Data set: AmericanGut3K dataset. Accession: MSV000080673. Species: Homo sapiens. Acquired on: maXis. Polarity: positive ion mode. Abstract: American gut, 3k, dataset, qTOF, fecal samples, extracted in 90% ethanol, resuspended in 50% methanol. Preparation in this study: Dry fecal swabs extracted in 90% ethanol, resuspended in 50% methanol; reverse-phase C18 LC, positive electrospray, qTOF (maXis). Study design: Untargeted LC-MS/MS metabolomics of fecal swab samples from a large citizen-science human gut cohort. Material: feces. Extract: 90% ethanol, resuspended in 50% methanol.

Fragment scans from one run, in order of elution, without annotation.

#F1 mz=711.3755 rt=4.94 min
166.0855 14
343.1712 20
373.1287 21
391.1513 14
401.1819 16
443.1931 30
461.2054 48
526.2749 24
568.2910 31
569.2855 16
586.2001 20
586.2892 79
587.2930 54
711.3778 100

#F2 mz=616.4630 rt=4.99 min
117.0894 34
175.1328 38
212.9164 22
243.9434 28
246.9209 17
269.9375 17
287.9485 17
331.9536 35
351.9552 23
540.0122 18
599.4418 41
600.4326 21
613.3085 21
616.4682 100

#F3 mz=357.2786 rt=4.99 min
93.0713 8
95.0845 9
119.0884 20
147.1172 16
180.1411 9
183.1317 10
189.1620 12
215.1763 15
237.1207 9
249.1848 15
309.2026 9
353.1690 10
355.2391 10
357.2820 100

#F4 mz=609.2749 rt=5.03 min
131.0861 13
155.0091 100
211.0350 40
229.0479 22
229.1615 20
234.9784 16
291.0058 19
309.0111 15
437.2644 16
455.2836 13
517.2342 14
592.2629 10
606.3779 12
609.2798 32

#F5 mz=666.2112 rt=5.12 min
339.2857 13
454.1241 8
513.1312 11
526.1330 7
575.1678 13
576.1682 7
577.1717 10
622.2048 7
648.2018 70
649.2056 26
650.2068 43
651.2125 9
652.2164 7
666.2092 100

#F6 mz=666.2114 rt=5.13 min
339.2920 6
340.2968 3
454.1165 6
525.1280 4
560.1478 3
575.1714 9
577.1786 3
589.1832 4
648.2005 39
649.2036 14
650.2057 23
651.2133 8
652.2180 6
666.2123 100

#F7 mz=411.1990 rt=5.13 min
119.0869 10
133.0980 11
135.0794 9
149.1353 16
231.1306 8
241.1147 8
349.1943 11
350.1953 9
351.1768 13
384.1033 8
405.1618 14
406.1588 10
409.2223 33
411.1993 100

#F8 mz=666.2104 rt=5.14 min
339.2936 5
453.1069 4
454.1207 4
512.1207 4
525.1307 4
526.1420 4
575.1727 4
577.1806 4
648.1993 42
649.2061 18
650.2040 21
651.2104 9
652.2200 4
666.2118 100

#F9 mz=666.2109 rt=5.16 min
339.2892 13
357.1461 6
467.2458 4
513.1339 7
516.1655 6
560.1488 8
575.1736 7
577.1765 7
622.2050 6
648.2017 69
649.2012 24
650.2063 31
651.2002 14
666.2084 100

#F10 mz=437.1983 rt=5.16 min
97.1008 8
155.0118 8
268.2642 7
297.2453 20
339.2636 7
357.1537 6
391.1404 11
405.1562 6
407.1220 8
412.1206 6
416.1886 7
420.3031 6
430.1363 9
437.1934 100

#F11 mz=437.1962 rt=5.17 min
95.0842 8
132.1125 6
145.0600 6
147.1122 5
237.1445 5
297.2422 17
298.2458 5
303.1342 8
311.9491 5
329.6996 5
351.1465 5
381.2791 5
409.1554 6
437.1949 100

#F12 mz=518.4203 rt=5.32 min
88.0397 21
93.0685 13
105.0682 14
131.1228 14
144.1017 66
189.1290 12
189.8415 11
241.1637 13
319.7156 15
408.1435 12
515.3177 19
516.3113 20
516.3779 14
518.4247 100
